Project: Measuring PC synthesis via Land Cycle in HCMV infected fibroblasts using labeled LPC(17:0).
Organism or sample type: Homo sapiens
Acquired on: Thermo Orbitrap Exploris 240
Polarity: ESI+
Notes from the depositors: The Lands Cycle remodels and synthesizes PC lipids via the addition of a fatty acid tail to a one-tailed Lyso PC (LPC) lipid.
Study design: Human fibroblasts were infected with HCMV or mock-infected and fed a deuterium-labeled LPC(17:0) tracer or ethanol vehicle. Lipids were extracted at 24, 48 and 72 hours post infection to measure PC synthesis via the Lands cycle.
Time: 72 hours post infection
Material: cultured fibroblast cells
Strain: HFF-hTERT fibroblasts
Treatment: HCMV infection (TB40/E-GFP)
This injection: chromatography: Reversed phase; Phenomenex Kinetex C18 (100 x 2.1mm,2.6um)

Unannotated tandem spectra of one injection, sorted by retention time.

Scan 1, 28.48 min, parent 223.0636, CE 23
m/z       相対強度
===================
223.064   100
202.066   45
54.056    24
54.947    22

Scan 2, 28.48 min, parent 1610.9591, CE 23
m/z       相対強度
===================
837.974   100
371.940   96
270.900   93
172.339   90
291.838   86
227.787   81
239.471   81
387.423   80
254.380   78
642.100   76
386.637   75

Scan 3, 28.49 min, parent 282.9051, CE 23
m/z       相対強度
===================
122.026   100
232.785   96
57.027    94
119.857   89

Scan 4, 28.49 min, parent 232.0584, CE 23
m/z       相対強度
===================
232.058   100
135.053   21
213.392   19
188.305   18
100.422   17
88.424    16
64.287    16
78.291    16
129.551   15

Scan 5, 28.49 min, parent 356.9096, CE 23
m/z       相対強度
===================
287.007   100
73.047    69
91.057    57
183.851   33
154.166   32
96.988    30
216.884   28

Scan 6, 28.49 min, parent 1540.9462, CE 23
m/z       相対強度
===================
281.809   100
1118.660  93
1240.918  91
754.579   90
1433.817  89
257.341   88
207.160   86
168.148   80

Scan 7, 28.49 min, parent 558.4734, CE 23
m/z       相対強度
===================
411.199   100
88.105    77
63.030    77
381.665   71

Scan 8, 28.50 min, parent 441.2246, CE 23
m/z       相対強度
===================
441.225   100
380.726   5
205.904   5
136.043   5
153.937   4
136.036   4

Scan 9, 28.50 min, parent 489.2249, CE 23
m/z       相対強度
===================
489.225   100
418.996   16
349.668   12
199.052   11
309.734   11
122.841   10

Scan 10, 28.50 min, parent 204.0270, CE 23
m/z       相対強度
===================
204.027   100
111.463   17
123.764   16
187.460   15
75.749    15
125.625   15
129.493   15
89.186    14
54.530    14
143.624   14
46.564    13

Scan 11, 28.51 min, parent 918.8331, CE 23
m/z       相対強度
===================
853.037   100
162.629   86
344.057   82

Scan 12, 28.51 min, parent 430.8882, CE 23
m/z       相対強度
===================
203.086   100
361.027   44
360.030   23
135.016   21
249.091   20
86.963    19
368.942   18
284.702   18
61.928    17

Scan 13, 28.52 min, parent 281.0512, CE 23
m/z       相対強度
===================
119.847   100
63.466    98
146.314   97
69.804    92
96.830    91
91.188    85
129.087   81

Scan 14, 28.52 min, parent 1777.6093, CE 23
m/z       相対強度
===================
336.774   100
936.428   89
1424.697  87
217.033   84
444.920   84
755.767   84
294.787   82
473.823   80
990.252   80
527.386   79
270.531   79
322.766   77
319.552   74
150.343   74
355.322   71
205.918   65

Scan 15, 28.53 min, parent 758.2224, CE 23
m/z       相対強度
===================
299.062   100
429.089   66
503.107   57
355.069   44
415.036   37
359.029   36
281.051   30
239.095   23
221.085   16
149.045   13
758.223   12
341.019   11
225.043   10
295.104   7
167.055   7
300.062   6
517.891   6
641.886   6
338.094   6
169.036   5
251.743   5
176.186   5
517.380   5
241.923   5
301.315   5
100.973   4

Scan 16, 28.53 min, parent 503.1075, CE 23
m/z       相対強度
===================
415.037   100
299.062   88
149.045   59
297.355   39
447.822   37
281.051   35
65.023    34
167.056   33
75.939    30

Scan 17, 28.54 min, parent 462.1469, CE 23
m/z       相対強度
===================
435.199   100
131.835   98
109.976   94
361.840   86

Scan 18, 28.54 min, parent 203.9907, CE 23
m/z       相対強度
===================
203.990   100
68.024    14
64.972    14

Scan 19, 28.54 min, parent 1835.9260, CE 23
m/z       相対強度
===================
796.627   100
590.963   65

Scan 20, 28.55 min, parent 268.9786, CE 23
m/z       相対強度
===================
252.901   100
212.066   81
260.716   80
218.997   73

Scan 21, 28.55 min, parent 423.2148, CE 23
m/z       相対強度
===================
423.213   100
194.178   19
228.937   18
84.027    18
399.033   18
244.804   17
103.975   16
336.235   15
71.071    15
191.984   15

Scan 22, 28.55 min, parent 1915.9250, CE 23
m/z       相対強度
===================
1067.249  100
1185.793  96
208.215   91
1232.854  90
946.849   87
684.478   86
471.888   86
609.464   85
381.381   84
722.187   82
845.616   80
684.394   79

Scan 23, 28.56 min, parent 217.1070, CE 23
m/z       相対強度
===================
217.107   100
155.071   29
89.029    23
66.976    15

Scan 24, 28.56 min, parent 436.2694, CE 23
m/z       相対強度
===================
107.016   100
90.982    90
210.138   85
291.850   82
63.985    78

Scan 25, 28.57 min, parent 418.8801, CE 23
m/z       相対強度
===================
352.253   100
108.097   76
134.104   74
207.243   73
386.075   65

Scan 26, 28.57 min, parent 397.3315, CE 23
m/z       相対強度
===================
397.330   100
187.182   43
337.862   42
324.316   42
173.799   40
61.941    39
277.180   39
60.039    37

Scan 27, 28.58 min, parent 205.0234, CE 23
m/z       相対強度
===================
205.023   100
88.978    20

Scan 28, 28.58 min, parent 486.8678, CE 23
m/z       相対強度
===================
69.394    100
326.699   97
120.820   96
176.745   93
54.495    91
70.122    89
142.629   87
104.495   86
160.340   85
52.812    83
411.399   82
208.824   81
121.274   80
56.546    79

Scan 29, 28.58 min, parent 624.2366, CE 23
m/z       相対強度
===================
295.103   100
379.092   78
353.808   71
146.922   69
90.108    67
126.100   67
234.216   67

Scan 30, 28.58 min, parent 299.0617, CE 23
m/z       相対強度
===================
247.896   100
181.798   99

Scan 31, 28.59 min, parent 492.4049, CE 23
m/z       相対強度
===================
202.065   100
112.888   86
75.942    81
176.108   75
102.140   58

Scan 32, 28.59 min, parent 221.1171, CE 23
m/z       相対強度
===================
221.117   100
90.977    38
218.904   8
201.863   8

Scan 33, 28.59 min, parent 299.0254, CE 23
m/z       相対強度
===================
75.137    100
98.203    98
67.399    97
78.569    97
125.846   95
165.373   90
81.692    85
289.722   84
66.713    82

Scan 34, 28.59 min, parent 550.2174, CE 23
m/z       相対強度
===================
202.089   100
143.945   69
95.947    66
293.745   66
65.046    65
444.886   64
123.041   63
525.545   60

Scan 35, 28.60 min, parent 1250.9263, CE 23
m/z       相対強度
===================
263.320   100
699.463   87
538.548   81
144.112   80
736.771   77
130.887   74

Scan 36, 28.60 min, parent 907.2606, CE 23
m/z       相対強度
===================
158.164   100
417.179   98
684.622   98
310.011   93
364.115   86
210.182   83

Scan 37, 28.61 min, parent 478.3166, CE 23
m/z       相対強度
===================
202.066   100
440.814   83
80.885    66
91.916    65
146.921   63
385.407   61
189.061   61
79.877    60

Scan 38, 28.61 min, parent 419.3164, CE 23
m/z       相対強度
===================
229.466   100
199.253   98
51.082    92
71.539    88
160.763   88
122.957   86
84.619    86
124.454   80

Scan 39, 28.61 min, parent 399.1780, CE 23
m/z       相対強度
===================
399.178   100
189.932   3
356.109   3
66.970    3
190.061   3
119.017   3

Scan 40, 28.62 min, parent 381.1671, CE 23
m/z       相対強度
===================
381.167   100
312.860   9
104.074   7
345.999   6
98.114    6
110.123   5

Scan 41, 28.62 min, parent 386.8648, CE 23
m/z       相対強度
===================
382.296   100
305.846   93
98.130    92
251.933   86

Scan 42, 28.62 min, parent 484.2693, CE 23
m/z       相対強度
===================
202.903   100
378.174   95
456.720   94
470.974   80

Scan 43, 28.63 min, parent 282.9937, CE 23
m/z       相対強度
===================
113.148   100
244.826   98
92.930    90
166.180   90
217.113   89
141.076   85

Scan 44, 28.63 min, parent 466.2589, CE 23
m/z       相対強度
===================
326.552   100
90.681    97
130.566   86
138.297   85
65.790    84
74.216    83
148.985   83
60.164    82
63.249    80
58.798    79
304.895   77
60.609    76
109.178   71
70.343    69

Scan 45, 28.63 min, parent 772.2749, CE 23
m/z       相対強度
===================
627.660   100
184.073   99
348.726   96
141.135   93
84.946    91
115.899   83

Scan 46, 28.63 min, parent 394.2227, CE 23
m/z       相対強度
===================
171.205   100
255.988   100
334.671   98
63.940    98
75.047    97
141.962   97
55.061    94
271.002   91

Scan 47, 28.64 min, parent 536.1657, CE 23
m/z       相対強度
===================
299.061   100
503.109   33
281.051   30
286.322   27
415.036   26
403.734   25
97.986    24
121.951   22
218.199   21

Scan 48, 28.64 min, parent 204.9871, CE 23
m/z       相対強度
===================
204.987   100
88.978    16
172.820   12
83.088    12
187.146   11

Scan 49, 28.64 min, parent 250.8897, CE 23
m/z       相対強度
===================
111.875   100

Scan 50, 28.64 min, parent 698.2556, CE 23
m/z       相対強度
===================
203.086   100
295.103   60
239.096   33
202.066   32
369.124   28
335.218   23
363.333   22
76.100    21
98.900    21
333.044   19

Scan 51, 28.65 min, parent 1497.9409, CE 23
m/z       相対強度
===================
1227.564  100
1197.509  95
493.177   93
998.475   85
771.038   83
